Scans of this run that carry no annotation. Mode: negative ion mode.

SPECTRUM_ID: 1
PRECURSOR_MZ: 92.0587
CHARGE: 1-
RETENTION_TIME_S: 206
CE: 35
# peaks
49.715 (2.0)
51.190 (1.5)
53.418 (1.6)
58.288 (1.7)
59.014 (100.0)
62.846 (1.7)
65.014 (5.5)

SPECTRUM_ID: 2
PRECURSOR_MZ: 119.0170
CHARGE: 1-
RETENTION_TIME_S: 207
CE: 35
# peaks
59.014 (100.0)

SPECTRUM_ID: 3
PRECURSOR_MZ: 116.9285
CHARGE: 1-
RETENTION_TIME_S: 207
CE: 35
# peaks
59.014 (6.9)
100.926 (100.0)

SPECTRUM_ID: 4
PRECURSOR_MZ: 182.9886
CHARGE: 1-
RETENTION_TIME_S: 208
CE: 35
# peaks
40.019 (1.1)
59.014 (1.2)
68.996 (100.0)
94.975 (1.4)
112.985 (33.1)

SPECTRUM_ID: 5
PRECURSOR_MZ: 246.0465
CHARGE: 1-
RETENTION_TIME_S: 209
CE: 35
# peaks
59.014 (23.5)
61.988 (3.8)
72.955 (1.2)
83.931 (7.3)
87.009 (1.3)
92.058 (100.0)
101.941 (3.1)
103.957 (1.1)
123.902 (7.0)
125.941 (5.2)
143.952 (11.9)
161.962 (2.9)
164.043 (11.3)
185.962 (1.3)
191.924 (1.0)
201.073 (1.2)
203.973 (5.2)

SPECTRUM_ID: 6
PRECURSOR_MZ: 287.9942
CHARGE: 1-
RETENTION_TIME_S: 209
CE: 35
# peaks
59.014 (100.0)
143.952 (4.0)
203.973 (3.8)
227.973 (2.1)

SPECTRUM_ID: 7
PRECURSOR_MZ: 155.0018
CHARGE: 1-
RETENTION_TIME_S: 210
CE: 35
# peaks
59.014 (100.0)
76.970 (1.5)

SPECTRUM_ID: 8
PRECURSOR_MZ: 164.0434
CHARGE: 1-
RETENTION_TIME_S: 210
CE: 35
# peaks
40.019 (1.3)
92.058 (100.0)

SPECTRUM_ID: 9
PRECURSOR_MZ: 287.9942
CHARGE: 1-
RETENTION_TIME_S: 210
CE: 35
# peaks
59.014 (100.0)
60.017 (12.8)
143.952 (1.4)
144.952 (2.4)
204.973 (2.2)
228.974 (1.4)

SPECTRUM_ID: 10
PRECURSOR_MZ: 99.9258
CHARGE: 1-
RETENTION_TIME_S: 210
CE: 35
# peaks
59.014 (100.0)
99.926 (2.0)

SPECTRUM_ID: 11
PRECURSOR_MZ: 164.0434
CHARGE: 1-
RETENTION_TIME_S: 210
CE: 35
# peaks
40.019 (1.8)
41.998 (1.9)
59.967 (2.9)
64.096 (1.2)
65.998 (1.2)
74.991 (50.0)
79.957 (1.2)
91.022 (13.6)
92.026 (6.7)
92.058 (37.3)
93.001 (24.1)
93.034 (5.9)
93.062 (100.0)
121.029 (11.4)
149.009 (50.3)

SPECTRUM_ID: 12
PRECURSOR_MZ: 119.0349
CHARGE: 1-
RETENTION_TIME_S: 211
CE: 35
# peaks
59.014 (100.0)

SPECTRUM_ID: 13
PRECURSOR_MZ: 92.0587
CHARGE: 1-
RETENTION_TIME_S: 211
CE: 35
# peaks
54.989 (1.5)
59.014 (100.0)
65.014 (5.4)
70.962 (1.6)

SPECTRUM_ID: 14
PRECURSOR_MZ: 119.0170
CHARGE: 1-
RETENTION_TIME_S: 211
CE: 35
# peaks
59.014 (100.0)

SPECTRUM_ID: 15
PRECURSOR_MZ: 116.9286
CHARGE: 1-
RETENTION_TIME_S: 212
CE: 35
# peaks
59.014 (1.5)
99.926 (100.0)
116.928 (53.5)

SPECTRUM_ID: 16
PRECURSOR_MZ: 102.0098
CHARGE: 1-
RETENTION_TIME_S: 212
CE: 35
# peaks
41.998 (100.0)
59.014 (6.2)

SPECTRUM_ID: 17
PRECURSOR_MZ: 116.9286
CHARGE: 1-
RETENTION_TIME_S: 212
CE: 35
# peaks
59.014 (6.8)
100.926 (100.0)

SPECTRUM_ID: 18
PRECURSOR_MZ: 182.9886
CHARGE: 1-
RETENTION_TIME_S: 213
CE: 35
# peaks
40.019 (3.5)
59.014 (1.4)
68.996 (100.0)
94.975 (1.2)
112.985 (34.6)

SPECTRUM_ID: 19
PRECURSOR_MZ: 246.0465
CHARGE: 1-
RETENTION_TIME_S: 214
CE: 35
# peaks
59.014 (27.4)
61.988 (4.4)
83.931 (9.6)
92.058 (100.0)
101.941 (3.9)
123.902 (7.4)
125.941 (3.1)
143.952 (14.8)
161.962 (2.5)
164.043 (13.0)
179.846 (1.1)
185.963 (1.1)
203.973 (6.4)
210.124 (1.0)

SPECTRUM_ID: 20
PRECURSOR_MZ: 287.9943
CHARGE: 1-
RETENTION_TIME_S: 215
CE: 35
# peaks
59.014 (100.0)
143.952 (4.1)
203.973 (4.0)
227.973 (2.1)

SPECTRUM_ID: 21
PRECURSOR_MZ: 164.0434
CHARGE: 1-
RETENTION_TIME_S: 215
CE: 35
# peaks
40.019 (1.4)
92.058 (100.0)

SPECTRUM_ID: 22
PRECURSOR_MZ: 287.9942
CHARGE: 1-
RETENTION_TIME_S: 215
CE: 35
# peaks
59.014 (100.0)
60.017 (12.2)
143.952 (1.4)
144.952 (2.6)
204.973 (1.9)
228.974 (1.5)

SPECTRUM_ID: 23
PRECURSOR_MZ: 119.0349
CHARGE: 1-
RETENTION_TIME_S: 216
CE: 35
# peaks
59.014 (100.0)

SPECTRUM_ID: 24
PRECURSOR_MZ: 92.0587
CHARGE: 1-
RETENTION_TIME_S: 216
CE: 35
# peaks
48.926 (1.8)
52.039 (1.7)
59.014 (100.0)
65.014 (5.9)
92.058 (2.2)

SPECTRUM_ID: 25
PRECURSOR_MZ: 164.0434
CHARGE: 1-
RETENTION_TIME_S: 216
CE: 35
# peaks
40.019 (1.6)
41.998 (2.4)
59.967 (2.3)
64.029 (1.2)
67.030 (2.5)
74.991 (40.0)
91.022 (13.3)
92.026 (5.8)
92.058 (33.4)
93.001 (20.3)
93.034 (3.8)
93.062 (100.0)
103.046 (1.2)
121.029 (12.3)
149.009 (41.9)

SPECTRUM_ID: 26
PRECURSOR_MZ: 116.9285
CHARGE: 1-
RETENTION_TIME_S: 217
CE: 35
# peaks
59.014 (1.4)
99.926 (100.0)
116.928 (54.8)

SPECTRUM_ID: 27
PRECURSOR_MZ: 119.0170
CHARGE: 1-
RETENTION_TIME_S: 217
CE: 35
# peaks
59.014 (100.0)

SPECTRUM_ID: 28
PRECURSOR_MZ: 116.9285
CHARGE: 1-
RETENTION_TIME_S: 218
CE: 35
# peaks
59.014 (8.3)
100.926 (100.0)

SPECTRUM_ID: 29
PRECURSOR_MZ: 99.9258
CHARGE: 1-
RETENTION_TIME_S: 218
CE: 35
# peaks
59.014 (100.0)
99.926 (1.7)

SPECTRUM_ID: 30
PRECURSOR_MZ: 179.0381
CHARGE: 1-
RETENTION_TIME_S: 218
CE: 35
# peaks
59.014 (100.0)
81.046 (1.5)
92.026 (4.3)

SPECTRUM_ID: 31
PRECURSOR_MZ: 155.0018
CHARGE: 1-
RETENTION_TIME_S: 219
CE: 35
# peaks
59.014 (100.0)
76.970 (1.5)

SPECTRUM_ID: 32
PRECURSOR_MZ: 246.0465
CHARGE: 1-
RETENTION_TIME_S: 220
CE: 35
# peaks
59.014 (23.4)
61.988 (3.3)
83.931 (8.9)
92.058 (100.0)
101.941 (3.0)
103.957 (2.0)
123.902 (7.3)
125.941 (3.8)
143.952 (11.6)
161.962 (3.0)
164.043 (13.1)
185.962 (1.2)
203.973 (5.0)

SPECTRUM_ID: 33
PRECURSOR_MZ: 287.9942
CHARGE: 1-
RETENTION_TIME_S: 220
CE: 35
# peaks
59.014 (100.0)
143.952 (3.9)
203.973 (3.8)
227.973 (2.0)

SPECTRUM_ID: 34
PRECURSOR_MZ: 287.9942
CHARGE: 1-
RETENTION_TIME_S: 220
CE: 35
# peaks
59.014 (100.0)
60.017 (12.9)
143.952 (1.4)
144.952 (2.2)
204.973 (2.3)
228.974 (1.3)

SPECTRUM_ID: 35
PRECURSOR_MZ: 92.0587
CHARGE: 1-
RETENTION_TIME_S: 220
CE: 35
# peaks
59.014 (100.0)
64.006 (1.8)
65.014 (5.2)
66.056 (1.5)
90.100 (1.6)

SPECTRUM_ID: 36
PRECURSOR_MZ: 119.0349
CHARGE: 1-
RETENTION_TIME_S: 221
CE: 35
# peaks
59.014 (100.0)

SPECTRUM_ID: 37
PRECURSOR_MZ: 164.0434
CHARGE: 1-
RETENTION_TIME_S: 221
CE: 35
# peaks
40.019 (1.3)
92.058 (100.0)

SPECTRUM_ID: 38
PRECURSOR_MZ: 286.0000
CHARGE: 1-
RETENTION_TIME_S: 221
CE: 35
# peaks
59.014 (100.0)
141.957 (3.9)
142.944 (1.4)
158.939 (1.1)
170.011 (1.0)
201.978 (3.0)
225.978 (1.7)

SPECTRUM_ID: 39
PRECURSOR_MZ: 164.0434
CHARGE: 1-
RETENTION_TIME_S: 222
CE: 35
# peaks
41.998 (1.2)
59.014 (1.5)
59.967 (2.7)
67.030 (2.1)
73.011 (1.2)
74.991 (41.1)
91.022 (11.8)
92.027 (4.5)
92.058 (34.5)
93.001 (21.0)
93.034 (3.4)
93.062 (100.0)
121.029 (9.1)
149.009 (41.6)

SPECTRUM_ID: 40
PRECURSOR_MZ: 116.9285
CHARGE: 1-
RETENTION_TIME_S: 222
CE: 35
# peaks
59.014 (1.5)
99.926 (100.0)
116.928 (52.1)

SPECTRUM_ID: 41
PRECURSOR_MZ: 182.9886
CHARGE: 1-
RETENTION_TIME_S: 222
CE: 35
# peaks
59.014 (1.8)
68.996 (100.0)
94.975 (1.1)
112.985 (35.5)

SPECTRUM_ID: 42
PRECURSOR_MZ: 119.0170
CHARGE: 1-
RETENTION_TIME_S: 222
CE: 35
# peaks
59.014 (100.0)

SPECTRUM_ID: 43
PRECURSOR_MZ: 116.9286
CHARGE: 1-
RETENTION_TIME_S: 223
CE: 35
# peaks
59.014 (6.7)
100.926 (100.0)

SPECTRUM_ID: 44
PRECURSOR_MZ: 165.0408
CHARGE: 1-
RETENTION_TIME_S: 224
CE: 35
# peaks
40.019 (1.1)
41.998 (1.1)
42.999 (1.1)
59.967 (2.2)
67.030 (2.3)
73.011 (1.3)
74.991 (38.4)
91.022 (13.2)
92.026 (4.9)
92.058 (37.6)
93.001 (20.1)
93.034 (3.3)
93.062 (100.0)
121.029 (8.1)
149.009 (37.9)
165.040 (6.2)

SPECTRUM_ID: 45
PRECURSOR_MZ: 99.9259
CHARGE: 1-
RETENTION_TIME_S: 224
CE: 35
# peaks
59.014 (100.0)
99.925 (1.5)

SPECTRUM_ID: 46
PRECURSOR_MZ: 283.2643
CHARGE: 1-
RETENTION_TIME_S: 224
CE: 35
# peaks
59.014 (1.6)
283.264 (100.0)

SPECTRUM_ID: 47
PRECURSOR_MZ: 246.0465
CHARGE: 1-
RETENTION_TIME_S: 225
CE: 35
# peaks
59.014 (25.3)
61.988 (2.6)
83.931 (9.6)
92.058 (100.0)
101.941 (3.5)
103.956 (1.5)
123.902 (8.4)
125.941 (3.8)
143.952 (12.9)
161.962 (3.1)
164.043 (14.4)
185.962 (2.0)
203.973 (3.9)

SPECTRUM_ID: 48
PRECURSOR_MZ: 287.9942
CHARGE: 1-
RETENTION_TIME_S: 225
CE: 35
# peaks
59.014 (100.0)
143.952 (4.2)
161.962 (1.1)
203.973 (3.7)
227.973 (2.1)

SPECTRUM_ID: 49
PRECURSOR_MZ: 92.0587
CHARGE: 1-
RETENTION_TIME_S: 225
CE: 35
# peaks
54.036 (1.7)
59.014 (100.0)
65.014 (3.9)
78.945 (1.5)

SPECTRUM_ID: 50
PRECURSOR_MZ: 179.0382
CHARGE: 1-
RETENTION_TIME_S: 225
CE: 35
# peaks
59.014 (100.0)
92.026 (4.5)
93.034 (2.6)

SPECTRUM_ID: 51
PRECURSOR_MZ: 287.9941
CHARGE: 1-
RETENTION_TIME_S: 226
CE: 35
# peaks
59.014 (100.0)
60.017 (12.0)
143.952 (1.3)
144.952 (2.1)
204.973 (2.3)
228.974 (1.4)

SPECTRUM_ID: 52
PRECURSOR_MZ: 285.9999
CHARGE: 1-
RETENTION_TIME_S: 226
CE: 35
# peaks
59.014 (100.0)
92.058 (1.5)
100.933 (1.1)
116.928 (1.1)
141.957 (4.2)
158.939 (1.0)
201.978 (2.5)
225.978 (1.9)

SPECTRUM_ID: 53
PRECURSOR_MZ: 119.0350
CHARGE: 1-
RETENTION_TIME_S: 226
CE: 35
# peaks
59.014 (100.0)

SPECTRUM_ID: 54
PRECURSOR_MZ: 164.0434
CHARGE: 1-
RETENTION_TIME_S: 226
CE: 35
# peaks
40.019 (1.1)
92.058 (100.0)

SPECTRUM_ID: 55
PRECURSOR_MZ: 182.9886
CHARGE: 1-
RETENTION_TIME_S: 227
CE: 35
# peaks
40.019 (3.5)
59.014 (1.4)
68.995 (100.0)
94.975 (1.2)
112.985 (34.9)

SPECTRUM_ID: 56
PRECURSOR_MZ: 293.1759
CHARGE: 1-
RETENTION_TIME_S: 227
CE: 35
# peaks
59.014 (3.1)
61.988 (3.8)
71.014 (17.7)
79.957 (1.5)
96.960 (17.7)
98.024 (1.1)
99.008 (3.4)
136.089 (47.9)
137.092 (1.2)
164.084 (2.0)
177.092 (8.2)
192.115 (26.5)
193.159 (58.7)
194.162 (1.1)
205.123 (4.0)
218.094 (2.7)
220.146 (53.8)
221.154 (100.0)
222.158 (1.5)
236.105 (50.4)
249.186 (11.9)
293.176 (12.6)

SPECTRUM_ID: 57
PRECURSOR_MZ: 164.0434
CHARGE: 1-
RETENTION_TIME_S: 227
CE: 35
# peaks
41.998 (1.5)
59.014 (1.5)
59.967 (1.6)
63.924 (1.0)
65.998 (1.1)
67.030 (1.5)
72.955 (1.1)
74.991 (39.7)
91.022 (10.9)
92.026 (4.8)
92.058 (36.2)
93.001 (18.9)
93.034 (2.9)
93.062 (100.0)
111.938 (1.1)
121.029 (8.4)
149.009 (36.4)

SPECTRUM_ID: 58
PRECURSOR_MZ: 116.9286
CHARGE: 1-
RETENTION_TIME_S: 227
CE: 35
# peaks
59.014 (1.5)
99.926 (100.0)
116.928 (56.0)

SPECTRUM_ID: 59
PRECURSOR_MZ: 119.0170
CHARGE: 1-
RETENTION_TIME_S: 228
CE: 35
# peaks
59.014 (100.0)

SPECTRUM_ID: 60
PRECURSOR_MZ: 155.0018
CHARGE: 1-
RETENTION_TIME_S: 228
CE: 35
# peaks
59.014 (100.0)
76.970 (1.3)

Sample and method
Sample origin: Homo sapiens
Mass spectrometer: Thermo Orbitrap Fusion Lumos Tribrid
Preparation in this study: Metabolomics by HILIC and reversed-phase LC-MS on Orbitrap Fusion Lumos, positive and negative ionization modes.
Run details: health: leukemia, short-term responder to CD19 CAR T therapy; treatment: rapamycin (mTOR inhibitor); material: CAR-T cells; method: HILIC negative mode
Dataset: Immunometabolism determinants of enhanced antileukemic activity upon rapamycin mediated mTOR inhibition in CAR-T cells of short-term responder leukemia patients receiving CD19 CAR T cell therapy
